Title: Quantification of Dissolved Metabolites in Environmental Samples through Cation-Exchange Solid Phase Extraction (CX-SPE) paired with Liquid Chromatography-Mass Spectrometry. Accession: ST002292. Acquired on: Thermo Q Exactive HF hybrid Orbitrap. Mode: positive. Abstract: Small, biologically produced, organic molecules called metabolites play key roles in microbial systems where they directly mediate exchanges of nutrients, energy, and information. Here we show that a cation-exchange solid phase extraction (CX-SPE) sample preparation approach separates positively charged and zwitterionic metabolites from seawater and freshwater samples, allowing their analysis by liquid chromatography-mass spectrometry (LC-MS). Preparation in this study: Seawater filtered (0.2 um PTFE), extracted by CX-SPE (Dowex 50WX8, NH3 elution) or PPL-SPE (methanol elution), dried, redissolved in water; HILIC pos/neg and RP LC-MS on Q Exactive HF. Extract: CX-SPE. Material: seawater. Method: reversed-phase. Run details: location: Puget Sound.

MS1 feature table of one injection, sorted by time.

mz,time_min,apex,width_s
113.097,3.17,9.7e4,5
147.044,3.17,2.9e5,5
110.522,3.17,1.1e5,8
152.036,3.18,6.7e4,12
99.014,3.19,6.6e4,1
292.100,3.19,3.9e5,4
110.522,3.20,1.1e5,2
136.076,3.22,2.1e5,5
120.056,3.22,2.0e5,4
129.128,3.22,1.6e5,5
111.117,3.23,7.5e4,5
102.533,3.24,7.5e4,20
99.014,3.27,9.0e4,5
157.047,3.28,2.6e5,180
213.278,3.29,6.6e4,4
190.123,3.30,1.5e5,4
188.564,3.31,2.2e5,15
202.086,3.31,6.6e4,5
270.113,3.32,1.9e5,4
244.101,3.33,7.1e4,4
99.014,3.33,6.9e4,3
170.118,3.33,6.8e4,7
110.522,3.34,1.4e5,6
135.097,3.36,2.9e5,4
99.014,3.36,8.2e4,15
138.055,3.37,4.1e5,5
164.071,3.39,9.7e4,4
271.152,3.39,9.7e4,8
153.128,3.39,7.4e4,12
301.137,3.41,1.6e5,8
324.213,3.41,7.5e4,7
133.968,3.42,8.3e4,176
279.155,3.42,7.8e4,7
322.051,3.43,1.3e5,4
179.037,3.44,1.6e5,359
129.091,3.44,8.1e4,12
188.564,3.45,2.3e5,10
102.533,3.45,7.1e4,3
110.522,3.46,1.7e5,13
227.070,3.47,8.4e4,4
213.925,3.47,7.5e4,4
223.144,3.47,6.7e4,4
102.533,3.48,7.9e4,3
123.117,3.49,8.8e4,6
188.564,3.51,2.2e5,3
135.117,3.51,1.9e5,4
151.076,3.51,7.5e4,7
167.070,3.51,6.6e4,6
107.086,3.52,1.6e5,7
99.532,3.53,2.8e5,172
97.102,3.53,7.0e4,5
135.044,3.54,4.1e5,5
127.112,3.54,1.3e5,5
221.060,3.54,1.3e5,5
198.044,3.54,6.7e4,4
254.070,3.55,2.0e5,4
152.570,3.55,1.3e5,5
286.097,3.55,8.9e4,5
166.086,3.55,7.0e4,5
251.186,3.56,4.5e5,8
157.086,3.56,2.2e5,4
175.097,3.56,1.6e5,4
296.244,3.56,1.4e5,8
208.036,3.56,1.7e5,4
168.565,3.56,9.0e4,8
222.697,3.56,8.5e4,7
197.079,3.56,6.9e4,4
219.544,3.57,3.7e5,3
148.052,3.57,1.5e5,5
102.533,3.57,1.1e5,6
207.044,3.57,9.2e4,4
218.524,3.57,7.0e4,4
219.104,3.57,1.2e5,3
262.988,3.57,1.0e5,5
226.045,3.57,9.3e4,5
227.067,3.57,7.3e4,5
168.066,3.57,7.2e4,6
277.098,3.57,7.0e4,10
231.052,3.58,3.6e5,4
338.025,3.58,1.5e5,4
151.112,3.58,1.1e5,5
150.092,3.58,9.3e4,5
105.034,3.58,9.1e4,5
284.071,3.58,7.5e4,5
188.564,3.58,2.5e5,5
259.017,3.58,1.7e5,5
248.023,3.58,1.2e5,5
324.047,3.58,1.2e5,4
220.028,3.59,2.0e5,5
234.034,3.59,1.5e5,5
202.018,3.59,9.6e4,5
289.050,3.59,7.2e4,5
141.091,3.59,2.6e5,5
157.134,3.59,1.7e5,5
234.993,3.59,8.9e4,4
174.954,3.60,1.0e5,336
202.144,3.60,7.4e4,5
149.060,3.60,8.9e4,10
102.533,3.61,1.0e5,3
92.523,3.61,1.0e5,52
99.014,3.61,8.3e4,2
136.076,3.63,1.8e5,5
460.312,3.64,2.6e5,5
415.254,3.64,2.1e5,4
316.064,3.64,1.8e5,3
437.236,3.64,4.5e5,6
165.091,3.64,9.3e4,5
453.210,3.65,7.7e4,4
192.102,3.65,7.0e4,6
188.564,3.66,2.6e5,3
185.118,3.66,7.0e4,6
200.128,3.66,6.7e4,4
191.070,3.69,6.9e4,9
173.081,3.70,2.3e5,1
102.533,3.70,1.1e5,4
204.139,3.70,1.2e5,4
446.260,3.71,2.2e5,4
99.014,3.71,7.4e4,15
173.081,3.72,4.2e5,3
155.070,3.72,1.1e5,4
111.045,3.72,8.5e4,5
102.533,3.73,1.1e5,2
188.071,3.75,8.8e4,5
115.958,3.76,8.9e4,177
169.050,3.76,8.4e4,5
140.107,3.77,8.5e4,6
164.071,3.77,1.1e5,4
151.039,3.78,1.7e5,4
188.564,3.78,2.8e5,8
102.533,3.79,1.0e5,3
168.138,3.79,6.7e4,12
121.065,3.81,4.0e5,6
177.149,3.81,1.2e5,7
199.131,3.81,9.2e4,6
222.207,3.82,9.6e4,5
316.064,3.84,2.9e5,3
188.564,3.84,2.6e5,1
194.118,3.84,1.8e5,31
237.091,3.85,2.1e5,5
180.066,3.86,7.9e4,4
188.564,3.86,2.8e5,3
228.081,3.86,1.3e5,4
236.113,3.87,2.7e5,4
102.533,3.87,1.3e5,4
217.191,3.87,9.8e4,8
322.051,3.87,3.5e5,4
159.065,3.87,1.7e5,3
210.538,3.87,1.3e5,3
231.052,3.87,9.3e4,3
241.069,3.87,8.5e4,4
208.155,3.88,3.3e5,4
162.055,3.88,1.3e5,4
264.145,3.88,9.3e4,3
140.011,3.88,2.5e5,4
131.107,3.88,2.2e5,4
210.110,3.89,1.5e5,3
188.128,3.89,4.3e5,4
142.123,3.89,2.6e5,4
172.556,3.89,6.9e4,5
307.101,3.89,6.5e4,3
233.186,3.90,2.1e5,3
154.568,3.90,7.0e4,3
172.133,3.90,2.4e5,8
167.107,3.90,1.7e5,5
124.112,3.90,1.2e5,4
111.021,3.91,3.2e5,54
141.037,3.91,1.1e5,5
102.533,3.91,1.2e5,3
183.138,3.92,9.6e4,4
323.077,3.94,6.9e4,4
208.061,3.95,7.8e4,3
188.564,3.96,3.1e5,6
102.533,3.96,1.3e5,1
190.050,3.98,1.3e5,4
292.101,3.98,7.8e4,3
314.085,3.98,1.9e5,3
207.159,3.99,2.8e5,4
252.217,3.99,2.3e5,4
143.107,3.99,1.7e5,9
224.186,3.99,1.2e5,4
229.142,3.99,1.1e5,3
147.044,3.99,8.6e4,10
102.533,4.00,1.4e5,3
313.141,4.01,8.8e4,6
188.564,4.01,3.2e5,1
139.112,4.02,3.0e5,4
157.123,4.02,1.3e5,5
102.533,4.03,1.2e5,2
174.055,4.04,1.1e5,3
320.186,4.04,1.0e5,5
119.086,4.06,1.0e5,8
133.065,4.06,6.7e4,5
161.060,4.07,1.3e5,5
163.076,4.07,8.4e4,8
102.533,4.08,1.3e5,3
318.171,4.09,7.2e4,4
280.212,4.11,8.0e4,6
102.533,4.12,1.5e5,6
188.071,4.12,8.1e4,4
197.118,4.12,7.3e4,4
140.107,4.12,1.0e5,7
201.112,4.12,8.0e4,4
235.154,4.12,7.8e4,6
188.564,4.13,3.1e5,9
246.170,4.13,1.1e5,4
257.136,4.14,9.7e4,6
137.096,4.14,6.7e4,10
476.307,4.15,3.7e5,4
481.263,4.15,1.0e5,4
504.339,4.16,7.8e4,4
165.578,4.16,6.6e4,13
204.102,4.17,1.2e5,4
178.050,4.17,9.2e4,3
99.014,4.17,7.9e4,3
174.149,4.17,7.4e4,4
156.139,4.18,1.5e5,4
188.564,4.19,2.8e5,2
172.133,4.20,8.0e4,4
155.107,4.20,2.0e5,4
169.123,4.20,2.0e5,19
154.123,4.20,1.0e5,5
184.043,4.20,8.7e4,4
490.287,4.21,2.0e5,3
102.533,4.21,1.6e5,3
206.118,4.21,7.9e4,5
151.112,4.22,1.7e5,20
188.564,4.22,3.2e5,2
150.055,4.22,1.7e5,3
145.065,4.23,1.2e5,13
231.567,4.23,1.2e5,2
144.982,4.23,1.2e5,7
252.081,4.24,1.7e5,3
382.150,4.24,8.7e4,3
107.086,4.25,2.1e5,16
102.533,4.25,1.5e5,1
111.985,4.26,7.8e4,208
188.564,4.26,3.0e5,2
149.060,4.27,1.3e5,9
185.118,4.27,8.5e4,14
193.050,4.27,7.1e4,5
227.139,4.28,9.0e4,3
187.144,4.28,1.2e5,4
102.533,4.29,1.9e5,6
171.138,4.29,7.2e4,4
135.117,4.29,7.1e4,4
188.564,4.30,3.3e5,2
316.064,4.30,2.0e5,3
313.141,4.31,6.7e4,4
111.021,4.32,3.3e5,16
205.084,4.32,1.1e5,4
182.154,4.32,1.9e5,8
200.128,4.32,1.1e5,3
188.564,4.33,3.1e5,2
143.107,4.33,1.6e5,9
183.102,4.33,1.3e5,5
121.065,4.33,1.2e5,5
167.549,4.34,2.0e5,186
155.107,4.36,1.9e5,5
207.088,4.37,2.6e5,2
205.097,4.37,1.8e5,3
188.564,4.37,3.5e5,2
409.005,4.37,8.9e4,3
246.170,4.38,6.8e4,2
206.082,4.38,1.8e5,3
167.070,4.39,1.6e5,4
224.128,4.39,7.2e4,6
102.533,4.40,1.9e5,7
153.128,4.44,7.5e4,5
159.117,4.46,6.7e4,4
177.128,4.47,3.2e5,4
110.060,4.48,2.2e5,9
206.118,4.48,9.8e4,4
188.564,4.49,3.4e5,8
105.034,4.49,8.8e4,4
178.086,4.49,6.6e4,6
125.096,4.50,2.1e5,8
233.056,4.50,7.8e4,4
177.055,4.52,3.3e5,5
370.075,4.52,4.1e5,2
169.544,4.52,7.0e4,3
144.138,4.53,4.3e5,5
245.139,4.53,6.9e4,3
216.066,4.54,7.4e4,4
102.533,4.54,2.1e5,9
188.564,4.55,4.0e5,3
109.102,4.55,2.9e5,4
155.107,4.55,1.7e5,5
195.099,4.55,7.9e4,3
520.334,4.55,7.4e4,21
146.060,4.56,2.1e5,5
213.146,4.56,1.1e5,4
236.222,4.57,1.5e5,5
534.313,4.57,1.4e5,3
314.085,4.57,1.1e5,2
149.060,4.59,1.1e5,5
222.149,4.59,8.2e4,4
381.138,4.60,1.3e5,3
230.085,4.60,4.2e5,4
275.143,4.60,2.7e5,3
252.067,4.60,1.2e5,3
175.546,4.60,7.0e4,3
170.027,4.61,2.1e5,5
340.260,4.62,2.5e5,3
141.051,4.62,1.7e5,377
225.149,4.62,9.7e4,4
385.318,4.62,7.1e4,3
169.978,4.62,1.7e5,252
187.144,4.63,9.2e4,4
166.123,4.63,7.4e4,5
190.050,4.64,9.0e4,3
157.123,4.65,1.3e5,4
139.112,4.65,1.3e5,5
344.244,4.65,6.8e4,2
174.995,4.66,8.3e4,98
188.564,4.66,3.8e5,8
182.129,4.67,1.2e5,4
161.060,4.68,2.8e5,4
180.102,4.68,2.2e5,3
286.942,4.68,1.2e5,72
306.116,4.68,6.5e4,3
179.070,4.68,6.9e4,4
212.074,4.69,2.4e5,5
210.059,4.69,2.3e5,7
163.039,4.69,1.0e5,3
230.085,4.70,3.7e5,3
188.564,4.70,3.3e5,1
102.533,4.70,2.2e5,7
153.033,4.70,9.8e4,247
150.092,4.70,1.5e5,7
197.117,4.71,2.4e5,4
134.071,4.71,1.7e5,3
269.092,4.71,6.6e4,3
164.060,4.72,1.1e5,4
147.044,4.73,8.8e4,5
138.055,4.73,9.4e4,20
109.102,4.74,3.0e5,4
149.060,4.74,2.3e5,4
121.029,4.74,2.0e5,3
173.117,4.74,1.2e5,3
350.083,4.74,7.3e4,3
138.996,4.74,8.8e4,69
195.100,4.74,8.2e4,3
147.062,4.74,6.7e4,3
188.564,4.75,3.3e5,4
344.244,4.75,1.4e5,3
276.913,4.75,7.6e4,72
198.055,4.75,6.5e4,4
148.076,4.76,1.9e5,5
190.050,4.76,3.0e5,3
102.533,4.77,2.4e5,9
155.107,4.77,2.2e5,7
165.055,4.78,1.2e5,5
167.071,4.78,7.0e4,4
166.080,4.78,1.3e5,3
216.160,4.80,2.7e5,3
161.060,4.80,2.6e5,4
198.149,4.80,6.5e4,4
342.080,4.82,2.5e5,3
134.072,4.82,1.6e5,3
191.104,4.82,7.0e4,11
163.076,4.83,1.4e5,7
123.117,4.83,1.2e5,20
350.083,4.83,1.1e5,3
181.086,4.83,9.9e4,4
206.082,4.83,1.4e5,5
214.051,4.83,7.9e4,3
153.128,4.84,9.8e4,7
134.090,4.85,4.3e5,1
107.086,4.85,1.9e5,17
147.044,4.85,1.2e5,4
135.117,4.85,6.6e4,5
240.102,4.86,1.8e5,3
157.123,4.87,1.1e5,5
190.050,4.87,1.8e5,3
139.112,4.87,1.5e5,8
183.115,4.89,1.4e5,3
266.062,4.89,1.3e5,4
440.171,4.90,2.4e5,3
342.129,4.90,1.2e5,4
153.051,4.90,1.0e5,3
152.098,4.90,9.5e4,3
260.076,4.90,7.6e4,3
564.360,4.90,6.8e4,22
172.070,4.90,3.5e5,4
237.083,4.90,2.9e5,4
220.589,4.90,2.1e5,3
317.075,4.90,1.6e5,3
292.093,4.90,1.1e5,3
226.160,4.90,8.2e4,4
175.117,4.90,7.7e4,4
445.150,4.90,7.2e4,2
139.547,4.91,3.6e5,4
301.103,4.91,3.6e5,4
200.076,4.91,2.7e5,3
399.144,4.91,2.0e5,3
137.112,4.91,1.5e5,4
148.552,4.91,1.5e5,4
130.542,4.91,1.5e5,4
194.081,4.91,1.4e5,4
143.066,4.91,1.4e5,3
